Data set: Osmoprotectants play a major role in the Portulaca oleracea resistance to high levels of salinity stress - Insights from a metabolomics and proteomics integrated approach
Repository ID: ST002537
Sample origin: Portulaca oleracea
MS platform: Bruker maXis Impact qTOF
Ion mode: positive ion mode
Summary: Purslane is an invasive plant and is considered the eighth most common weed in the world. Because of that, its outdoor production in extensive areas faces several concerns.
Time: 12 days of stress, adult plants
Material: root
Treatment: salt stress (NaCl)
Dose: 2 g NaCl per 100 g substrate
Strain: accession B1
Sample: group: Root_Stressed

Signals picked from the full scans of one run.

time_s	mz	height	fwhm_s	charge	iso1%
870	479.2	1.9e3	9	-	-
870	465.2	1.4e3	3	-	-
871	258.9	1.4e3	2	-	-
871	327.1	2.2e3	4	-	-
872	215.9	2.0e3	33	-	-
873	139.0	1.5e3	20	-	-
873	122.0	1.2e3	4	-	-
874	479.2	1.9e3	18	-	-
874	99.0	1.7e3	22	-	-
874	101.1	1.6e3	13	-	-
874	109.0	1.5e3	2	-	-
874	86.5	1.5e3	3	-	-
874	244.9	1.1e3	3	-	-
875	112.0	2.3e3	31	-	-
875	97.5	2.0e3	3	-	-
875	149.0	1.9e3	3	-	-
875	162.0	2.6e3	50	-	-
875	133.9	2.1e3	24	-	-
875	185.0	1.8e3	35	-	-
875	258.9	1.3e3	2	-	-
875	262.9	1.3e3	7	-	-
876	141.1	2.0e3	7	-	-
877	101.5	1.4e3	6	-	-
877	88.5	1.5e3	3	-	-
878	279.2	1.5e3	6	-	-
878	101.1	1.7e3	2	-	-
878	296.3	2.3e3	13	-	-
879	97.5	1.4e3	8	-	-
879	258.9	1.3e3	3	-	-
880	394.1	1.2e3	3	-	-
880	109.0	1.6e3	5	-	-
881	100.1	1.4e3	3	-	-
882	134.0	1.5e3	8	-	-
883	235.2	2.2e3	4	-	-
883	124.1	2.5e3	9	-	-
884	101.1	1.9e3	7	-	-
885	457.3	1.5e3	3	-	-
886	146.0	1.7e3	2	-	-
886	316.3	2.5e3	6	-	-
886	183.0	2.1e3	29	-	-
886	286.9	1.4e3	17	-	-
887	201.0	2.3e3	42	-	-
887	312.4	1.7e3	11	-	-
887	178.1	1.2e3	2	-	-
888	614.4	1.4e3	2	-	-
889	281.2	1.9e3	5	-	-
889	88.5	1.6e3	1	-	-
889	100.0	1.3e3	6	-	-
890	99.0	1.4e3	7	-	-
890	226.2	1.4e3	5	-	-
890	146.0	1.5e3	2	-	-
891	178.1	1.3e3	2	-	-
892	291.3	1.3e3	2	-	-
892	365.1	2.7e3	7	-	-
892	130.2	1.3e3	3	-	-
893	357.3	2.1e3	4	-	-
893	313.2	2.3e3	6	-	-
893	339.3	1.8e3	3	-	-
893	97.5	1.4e3	2	-	-
894	296.3	1.1e3	2	-	-
896	121.1	1.3e3	8	-	-
898	378.2	1.6e3	6	-	-
898	522.1	1.9e3	7	-	-
899	345.1	1.9e3	5	-	-
899	323.1	1.8e3	22	-	-
899	477.8	1.1e3	2	-	-
899	360.1	2.0e3	8	-	-
899	281.2	1.8e3	4	-	-
900	85.1	2.0e3	9	-	-
900	141.2	1.9e3	7	-	-
901	141.1	1.7e3	29	-	-
901	383.2	2.0e3	4	-	-
901	226.2	1.5e3	6	-	-
903	284.3	2.5e3	16	-	-
903	263.2	1.7e3	3	-	-
903	551.6	1.2e3	4	-	-
904	276.1	2.7e3	5	-	-
904	339.3	1.7e3	4	-	-
904	294.1	1.6e3	3	-	-
904	222.0	1.6e3	8	-	-
905	288.1	2.0e3	2	-	-
905	447.2	1.8e3	3	-	-
905	278.0	1.5e3	2	-	-
905	446.2	2.5e3	3	-	-
905	100.1	1.6e3	12	-	-
905	446.7	1.6e3	2	-	-
905	280.2	2.1e3	7	-	-
906	420.1	2.1e3	3	-	-
906	672.5	1.9e3	5	-	-
907	116.0	1.5e3	10	-	-
908	201.0	1.2e3	3	-	-
909	551.6	1.5e3	7	-	-
909	435.3	1.1e3	5	-	-
910	368.4	2.3e3	33	-	-
910	245.9	1.4e3	4	-	-
911	141.1	1.7e3	4	-	-
911	195.1	1.3e3	3	-	-
911	256.3	1.7e3	3	-	-
911	121.1	1.1e3	2	-	-
913	283.3	2.3e3	4	-	-
913	393.3	1.3e3	5	-	-
913	107.0	1.5e3	6	-	-
914	265.3	2.0e3	6	-	-
914	226.2	1.6e3	12	-	-
914	355.3	1.2e3	2	-	-
914	284.9	1.4e3	5	-	-
915	238.1	1.5e3	4	-	-
915	766.5	2.6e3	6	-	-
916	771.5	2.0e3	4	-	-
917	727.5	2.5e3	5	-	-
917	323.1	1.9e3	32	-	-
917	141.1	1.7e3	13	-	-
917	361.3	2.2e3	13	-	-
918	723.5	1.9e3	5	-	-
918	699.4	1.9e3	6	-	-
918	150.1	1.2e3	5	-	-
918	339.3	1.8e3	18	-	-
919	393.3	2.0e3	8	-	-
919	477.8	1.2e3	4	-	-
919	280.3	1.5e3	5	-	-
919	573.4	1.2e3	3	-	-
920	340.3	2.5e3	15	-	-
920	349.3	2.3e3	3	-	-
920	226.2	1.7e3	7	-	-
920	435.3	1.3e3	3	-	-
920	655.4	2.3e3	7	-	-
920	730.5	1.9e3	6	-	-
920	293.2	1.5e3	3	-	-
920	283.2	1.3e3	2	-	-
920	257.2	2.5e3	4	-	-
920	331.1	1.8e3	3	-	-
921	219.1	2.6e3	4	-	-
921	512.4	1.9e3	8	-	-
921	552.4	2.0e3	6	-	-
921	250.2	1.5e3	11	-	-
921	305.3	2.6e3	5	-	-
921	548.4	2.6e3	18	-	-
921	349.3	2.2e3	4	-	-
922	150.1	1.7e3	4	-	-
922	468.4	1.5e3	3	-	-
922	297.2	1.4e3	3	-	-
922	567.3	2.4e3	6	-	-
922	328.3	1.3e3	4	-	-
923	485.3	2.2e3	5	-	-
923	144.0	1.7e3	8	-	-
923	529.4	1.5e3	3	-	-
923	331.2	2.3e3	5	-	-
923	370.3	2.0e3	5	-	-
923	268.1	1.8e3	2	-	-
923	385.3	1.8e3	8	-	-
923	551.6	1.7e3	33	-	-
923	550.9	1.3e3	7	-	-
924	523.5	2.2e3	19	-	-
924	228.2	2.1e3	3	-	-
924	391.2	1.9e3	4	-	-
924	195.1	1.7e3	8	-	-
924	353.3	1.4e3	3	-	-
924	226.2	1.3e3	5	-	-
924	414.3	2.5e3	6	-	-
924	429.3	2.2e3	6	-	-
924	363.3	1.5e3	7	-	-
924	271.2	1.6e3	3	-	-
924	111.1	1.4e3	2	-	-
925	403.2	1.4e3	3	-	-
925	477.8	1.3e3	2	-	-
925	228.2	2.6e3	3	-	-
925	256.3	1.9e3	13	-	-
925	255.3	1.6e3	4	-	-
926	429.3	1.4e3	2	-	-
926	329.2	1.9e3	3	-	-
926	393.3	1.6e3	4	-	-
926	339.3	1.4e3	4	-	-
926	435.3	1.4e3	4	-	-
926	468.4	1.3e3	3	-	-
927	284.3	2.5e3	6	-	-
927	569.4	1.7e3	17	-	-
927	111.1	1.4e3	1	-	-
928	283.2	1.1e3	5	-	-
928	341.3	2.2e3	14	-	-
928	385.3	1.6e3	8	-	-
929	393.3	2.1e3	14	-	-
929	145.0	1.9e3	8	-	-
930	96.0	1.4e3	2	-	-
930	368.4	2.5e3	35	-	-
930	111.1	2.0e3	4	-	-
931	523.6	1.9e3	14	-	-
932	195.1	1.5e3	3	-	-
932	226.2	1.7e3	7	-	-
932	250.2	1.5e3	3	-	-
932	458.3	1.4e3	2	-	-
933	81.0	1.2e3	2	-	-
933	640.4	1.5e3	2	-	-
933	477.8	1.2e3	5	-	-
933	585.4	1.1e3	2	-	-
934	722.5	1.5e3	5	-	-
934	600.5	1.4e3	4	-	-
934	134.0	1.3e3	4	-	-
934	111.1	2.3e3	3	-	-
934	243.2	1.3e3	3	-	-
935	443.3	2.0e3	5	-	-
